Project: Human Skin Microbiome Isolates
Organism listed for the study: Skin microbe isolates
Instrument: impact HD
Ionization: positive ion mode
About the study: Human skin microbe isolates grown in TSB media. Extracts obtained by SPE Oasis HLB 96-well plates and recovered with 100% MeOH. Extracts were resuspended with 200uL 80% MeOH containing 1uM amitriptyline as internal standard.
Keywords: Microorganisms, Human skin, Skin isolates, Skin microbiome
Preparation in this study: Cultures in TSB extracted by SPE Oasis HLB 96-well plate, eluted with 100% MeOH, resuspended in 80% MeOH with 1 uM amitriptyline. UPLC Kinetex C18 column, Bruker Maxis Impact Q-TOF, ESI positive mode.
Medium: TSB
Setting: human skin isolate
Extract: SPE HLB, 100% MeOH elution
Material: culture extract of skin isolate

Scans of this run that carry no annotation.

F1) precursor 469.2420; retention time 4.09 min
|m/z|Relative|
|-----|-----|
|467.2464|122|
|458.2699|146|
|443.2603|115|
|417.2066|111|
|389.2115|304|
|376.1927|129|
|374.1404|185|
|371.1982|153|
|326.1605|145|
|318.1109|172|
|274.1404|111|
|266.1449|317|
|263.1251|1000|
|261.1076|122|
|254.1387|193|
|248.1369|136|
|245.1110|157|
|231.1099|332|
|226.1375|536|
|217.1160|311|
|211.1259|209|
|197.1080|175|
|181.1131|156|
|169.1119|431|
|166.0650|247|
|136.0506|586|
|130.9756|151|
|129.0765|788|
|120.0539|571|
|115.0594|243|
|110.0429|326|
|102.0263|256|
|86.0658|164|
|84.0503|478|
|84.0133|246|
|70.0316|826|

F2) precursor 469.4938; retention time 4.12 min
|m/z|Relative|
|-----|-----|
|458.2660|146|
|449.7244|126|
|395.1990|184|
|389.2080|169|
|376.1887|110|
|371.1961|128|
|323.1977|152|
|290.1638|120|
|281.1533|124|
|274.1371|132|
|266.1463|334|
|264.1340|124|
|263.1245|1000|
|254.1360|187|
|249.1198|204|
|245.1142|183|
|231.1077|470|
|226.1384|476|
|223.0330|117|
|217.1154|298|
|197.1080|161|
|181.0782|108|
|176.0940|107|
|169.1124|453|
|167.0020|108|
|166.0664|180|
|136.0511|725|
|130.9756|158|
|129.0770|594|
|120.0539|550|
|115.0607|171|
|110.0439|395|
|102.0253|325|
|84.0492|368|
|84.0125|166|
|70.0314|504|

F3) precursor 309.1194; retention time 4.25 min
|m/z|Relative|
|-----|-----|
|309.1198|1000|
|205.1389|54|
|163.0914|70|
|151.0266|62|
|149.0728|66|
|148.9906|111|
|130.9755|84|
|115.0089|171|
|110.0416|65|
|109.0378|61|

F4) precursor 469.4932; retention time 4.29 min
|m/z|Relative|
|-----|-----|
|443.7267|68|
|435.7244|71|
|389.2059|101|
|377.1866|99|
|361.2188|64|
|326.1602|74|
|311.1123|176|
|310.1080|1000|
|293.1039|77|
|292.0971|244|
|274.1400|93|
|266.1469|225|
|264.1280|82|
|264.0976|74|
|263.1239|604|
|254.1372|126|
|248.1362|77|
|231.1075|186|
|226.1379|285|
|223.0320|71|
|217.1188|116|
|197.1083|147|
|181.1119|81|
|181.0757|71|
|169.1120|292|
|166.0637|128|
|136.0514|379|
|130.9767|150|
|129.0758|320|
|120.0542|227|
|115.0612|70|
|110.0438|192|
|102.0265|203|
|84.0499|155|
|84.0124|117|
|70.0318|417|

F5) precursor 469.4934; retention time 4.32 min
|m/z|Relative|
|-----|-----|
|395.1949|104|
|371.2025|164|
|311.1081|122|
|310.1082|1000|
|293.0963|112|
|292.0985|201|
|266.1471|252|
|264.1282|159|
|263.1258|539|
|254.1356|233|
|249.1186|120|
|245.1112|109|
|238.0804|165|
|233.1106|116|
|231.1073|414|
|227.1402|122|
|226.1383|637|
|223.0324|122|
|217.1178|312|
|209.0725|147|
|197.1102|184|
|181.1141|125|
|169.1125|242|
|166.0648|138|
|148.9899|223|
|136.0499|482|
|130.9763|309|
|129.0763|729|
|120.0544|453|
|116.0444|112|
|115.0579|143|
|110.0427|384|
|102.0262|151|
|84.0495|475|
|84.0121|109|
|70.0320|401|

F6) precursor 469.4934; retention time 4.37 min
|m/z|Relative|
|-----|-----|
|396.1983|100|
|395.1962|120|
|389.2099|211|
|377.1895|104|
|371.2026|101|
|361.2168|116|
|326.1580|128|
|320.1482|108|
|310.1075|156|
|274.1381|99|
|266.1484|233|
|264.1249|203|
|263.1254|651|
|257.1132|124|
|254.1337|208|
|245.1158|132|
|238.0810|108|
|231.1092|432|
|226.1379|565|
|223.0327|105|
|217.1165|333|
|169.1125|450|
|169.0755|112|
|166.0647|141|
|155.0676|135|
|148.9901|227|
|136.0507|399|
|130.9762|160|
|129.0764|1000|
|120.0542|542|
|115.0595|141|
|110.0428|534|
|102.0257|151|
|84.0499|493|
|84.0141|136|
|70.0313|356|

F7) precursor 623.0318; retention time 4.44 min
|m/z|Relative|
|-----|-----|
|623.0317|864|
|558.0156|347|
|541.0065|92|
|540.0037|1000|
|478.9819|41|
|477.9854|390|
|475.9896|250|
|457.9764|67|
|455.9826|214|
|415.9673|132|
|413.9704|161|
|395.9594|51|
|393.9634|259|
|373.9566|55|
|353.9468|54|
|351.9505|95|
|333.9393|43|
|331.9442|145|
|329.9479|46|
|311.9381|43|
|291.9262|47|
|290.9137|42|
|289.9316|85|
|287.9351|46|
|269.9232|52|
|125.9653|44|

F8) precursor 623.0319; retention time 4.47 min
|m/z|Relative|
|-----|-----|
|623.0311|909|
|558.0148|360|
|541.0049|103|
|540.0036|1000|
|478.9822|46|
|477.9850|410|
|475.9896|253|
|457.9780|70|
|455.9826|240|
|415.9661|144|
|413.9709|167|
|395.9584|46|
|393.9625|265|
|373.9569|52|
|353.9465|56|
|351.9503|97|
|333.9401|48|
|331.9438|129|
|329.9494|43|
|291.9263|47|
|290.9127|43|
|289.9315|76|
|287.9349|49|
|274.9188|42|
|269.9235|53|

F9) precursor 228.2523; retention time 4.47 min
|m/z|Relative|
|-----|-----|
|228.2516|1000|
|209.0409|50|
|181.0796|85|
|173.0209|52|
|161.0211|62|
|148.9884|83|
|137.0838|51|
|134.9980|75|
|130.9767|107|
|125.0441|60|
|124.9928|83|
|106.9793|72|
|98.9440|72|

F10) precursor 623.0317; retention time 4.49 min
|m/z|Relative|
|-----|-----|
|623.0314|879|
|558.0145|343|
|541.0070|83|
|540.0038|1000|
|477.9849|413|
|475.9896|237|
|457.9804|73|
|455.9823|207|
|415.9664|147|
|413.9696|155|
|395.9607|45|
|393.9637|264|
|373.9566|47|
|353.9451|49|
|351.9506|87|
|333.9388|40|
|331.9442|148|
|291.9268|45|
|290.9154|48|
|289.9308|87|
|287.9358|52|
|269.9235|56|
|125.9653|46|

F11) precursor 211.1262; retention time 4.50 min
|m/z|Relative|
|-----|-----|
|211.1267|821|
|197.1062|61|
|194.0936|60|
|183.1312|290|
|179.0026|78|
|167.1315|54|
|166.1003|76|
|156.0625|46|
|155.1323|211|
|155.0582|72|
|154.0509|1000|
|153.0400|98|
|148.9860|52|
|138.1033|671|
|130.9763|68|
|127.0625|148|
|125.0467|52|
|115.0708|48|
|114.0643|416|
|113.0420|93|
|112.9641|63|
|111.9986|115|
|110.0319|67|
|99.0370|46|
|98.9916|48|
|98.0311|486|
|92.9896|66|
|87.0674|73|
|86.0654|216|
|72.0110|121|
|70.0311|490|

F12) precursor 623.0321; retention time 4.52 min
|m/z|Relative|
|-----|-----|
|623.0314|852|
|558.0146|325|
|541.0066|91|
|540.0035|1000|
|477.9855|399|
|475.9894|226|
|457.9785|67|
|455.9819|201|
|415.9661|128|
|413.9704|165|
|395.9588|46|
|393.9630|252|
|373.9554|44|
|353.9467|44|
|351.9514|90|
|331.9434|124|
|291.9254|46|
|290.9148|46|
|289.9301|84|
|269.9237|42|
